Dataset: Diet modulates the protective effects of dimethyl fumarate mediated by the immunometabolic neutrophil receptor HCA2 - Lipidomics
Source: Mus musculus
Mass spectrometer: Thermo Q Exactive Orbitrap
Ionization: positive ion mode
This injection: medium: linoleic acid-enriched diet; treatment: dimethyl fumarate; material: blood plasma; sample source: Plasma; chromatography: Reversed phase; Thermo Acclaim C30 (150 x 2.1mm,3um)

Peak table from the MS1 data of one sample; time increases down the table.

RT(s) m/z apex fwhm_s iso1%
436 861.496 5.1e5 12 -
436 834.477 4.8e5 18 -
436 936.609 3.3e5 26 113
436 813.585 3.1e5 11 -
439 694.522 1.7e6 12 -
439 829.677 1.3e6 15 58
439 1398.808 8.1e5 15 66
439 1243.748 8.0e5 12 -
439 1068.731 7.6e5 18 79
439 858.523 6.5e5 15 -
439 812.520 6.4e5 12 -
439 672.540 5.7e5 12 -
439 915.098 3.6e5 21 -
439 851.596 3.5e5 16 -
439 892.119 2.6e5 21 -
442 774.562 7.6e6 16 44
442 796.544 1.7e6 18 45
442 1606.076 1.4e6 16 104
442 1556.061 1.4e6 22 91
442 718.499 1.3e6 15 74
442 838.593 6.6e5 12 67
442 1504.084 4.0e5 19 99
442 803.661 3.6e5 12 -
442 750.558 3.6e5 43 -
442 1554.100 3.5e5 22 -
442 801.646 2.7e5 16 -
446 630.445 4.7e6 19 34
446 870.521 4.4e6 19 53
446 920.536 4.4e6 19 51
446 1560.093 3.9e6 29 83
446 727.573 3.1e6 19 46
446 590.479 2.6e6 13 44
446 1632.094 2.2e6 16 103
446 868.523 1.9e6 16 50
446 818.507 1.6e6 19 60
446 1192.305 1.1e6 13 108
446 1506.043 1.0e6 16 74
446 1682.107 8.3e5 13 137
446 784.562 8.3e5 19 -
446 803.035 6.2e5 13 -
446 988.523 5.6e5 13 -
446 937.525 5.5e5 13 -
446 1179.800 4.0e5 13 -
446 590.453 3.6e5 13 -
446 889.617 3.6e5 13 -
446 763.508 3.5e5 22 -
446 787.602 2.9e5 37 -
446 1624.048 2.4e5 16 -
448 820.506 7.8e6 16 44
448 798.562 6.2e6 16 51
448 677.557 6.2e6 13 43
448 1582.078 4.1e6 16 94
448 1482.045 3.5e6 13 100
448 1532.061 3.5e6 16 109
448 1510.079 3.3e6 19 103
448 1460.068 2.8e6 9 104
448 768.493 2.7e6 13 50
448 699.539 2.0e6 13 -
448 820.544 1.6e6 16 42
448 429.371 1.5e6 22 37
448 1167.801 1.3e6 13 80
448 848.574 9.2e5 22 -
448 693.444 8.9e5 9 -
448 1046.718 8.1e5 25 142
448 837.493 7.8e5 12 -
448 888.490 6.7e5 12 -
448 834.520 6.5e5 13 -
448 938.506 5.8e5 16 -
448 777.583 5.5e5 36 -
448 810.590 5.4e5 13 -
448 1142.293 5.2e5 13 -
448 573.487 5.2e5 13 -
448 1600.051 4.7e5 22 -
448 789.584 3.4e5 13 -
448 914.594 3.1e5 24 -
448 675.140 3.0e5 18 -
448 864.533 1.9e5 13 -
452 623.502 4.0e6 12 44
452 900.557 1.5e6 12 -
452 742.535 1.1e6 25 39
452 905.515 9.3e5 12 -
452 1024.705 8.9e5 25 160
452 703.823 7.4e5 28 125
452 445.366 7.2e5 25 -
452 689.147 6.7e5 16 115
452 927.497 6.5e5 19 -
452 884.531 4.5e5 32 67
452 743.457 3.9e5 16 -
455 826.534 7.4e6 16 -
455 1508.061 2.0e6 16 97
455 674.472 4.6e5 22 -
455 523.471 4.3e5 13 -
455 1205.315 4.1e5 26 -
455 708.550 2.9e5 18 -
458 721.584 1.1e7 16 41
458 880.582 9.9e6 16 56
458 792.551 9.4e6 16 51
458 846.521 5.3e6 19 52
458 1534.076 3.2e6 25 76
458 1558.076 3.1e6 19 88
458 743.567 3.0e6 12 38
458 1467.084 2.2e6 9 81
458 824.576 2.0e6 25 73
458 794.509 1.8e6 16 38
458 803.599 1.8e6 31 51
458 1486.082 1.7e6 16 96
458 1249.736 1.5e6 9 82
458 1002.692 1.4e6 22 113
458 814.533 1.3e6 12 68
458 1169.309 9.5e5 13 -
458 1658.106 8.4e5 25 -
458 1602.068 7.1e5 22 65
458 914.511 5.7e5 12 -
458 649.516 5.6e5 20 -
458 719.460 5.3e5 19 -
458 836.493 5.0e5 13 -
458 1626.069 4.8e5 45 -
461 1584.093 6.1e6 16 98
461 788.519 3.7e6 10 42
461 1512.094 2.5e6 35 83
461 1517.100 1.9e6 13 97
461 1495.119 1.4e6 13 -
461 597.485 1.3e6 16 -
461 1445.102 1.2e6 13 79
461 1181.315 9.3e5 22 129
461 814.591 8.6e5 13 78
461 762.563 6.7e5 16 -
461 804.041 4.9e5 22 -
461 809.513 3.9e5 13 -
461 1546.073 3.9e5 22 -
464 896.536 8.5e6 16 52
464 1562.111 8.0e6 25 87
464 1612.127 7.6e6 13 95
464 1634.110 7.4e6 13 91
464 692.521 4.0e6 16 58
464 554.512 3.6e6 12 34
464 738.504 3.0e6 13 48
464 844.522 2.9e6 19 61
464 549.486 2.6e6 16 30
464 1608.091 2.4e6 22 104
464 1232.333 1.6e6 16 -
464 980.680 1.5e6 22 133
464 964.520 1.1e6 13 -
464 1652.078 1.1e6 16 88
464 913.525 1.0e6 16 -
464 1193.816 9.4e5 19 -
464 1597.097 9.0e5 18 -
464 1232.834 8.3e5 22 -
464 1218.326 6.3e5 16 102
464 887.509 5.9e5 29 -
464 1594.089 5.8e5 16 89
464 1571.082 5.1e5 25 -
464 674.806 4.5e5 25 -
468 818.566 7.3e6 18 49
468 734.575 4.5e6 16 52
468 572.523 2.8e6 12 38
468 958.664 1.9e6 25 79
468 662.509 8.1e5 16 -
468 1205.814 6.0e5 19 200
468 1676.078 4.8e5 38 123
471 881.512 1.1e7 22 55
471 903.495 4.3e6 12 54
471 774.563 3.5e6 16 43
471 741.550 3.3e6 12 -
471 1735.081 2.1e6 9 -
471 1615.067 1.9e6 12 98
471 1639.068 1.9e6 10 86
471 786.539 1.8e6 13 54
471 971.483 1.2e6 12 -
471 1661.046 1.1e6 22 101
471 780.492 7.8e5 12 -
474 859.530 9.8e6 12 55
474 718.537 9.4e6 18 40
474 1741.039 2.6e6 12 48
474 715.574 2.1e6 15 40
474 1719.058 2.0e6 12 59
474 1685.047 1.7e6 15 98
474 740.519 1.0e6 22 36
474 1785.003 1.0e6 12 -
474 1737.087 8.8e5 25 85
477 1564.125 1.0e7 15 81
477 1586.107 7.4e6 31 92
477 1538.111 4.2e6 18 94
477 1087.683 3.5e6 12 55
477 1561.098 3.0e6 18 -
477 1641.085 3.0e6 12 97
477 1663.063 2.3e6 15 95
477 738.540 2.3e6 15 51
477 1065.701 1.3e6 10 -
477 790.572 1.2e6 19 45
477 936.653 1.1e6 22 133
477 1194.320 1.0e6 35 -
477 1766.045 9.8e5 12 101
477 1182.822 9.0e5 29 79
477 1744.064 8.6e5 19 90
477 714.504 6.2e5 25 -
477 1675.069 6.2e5 29 -
480 664.526 6.8e6 16 36
480 907.529 5.7e6 12 49
480 885.547 5.0e6 12 55
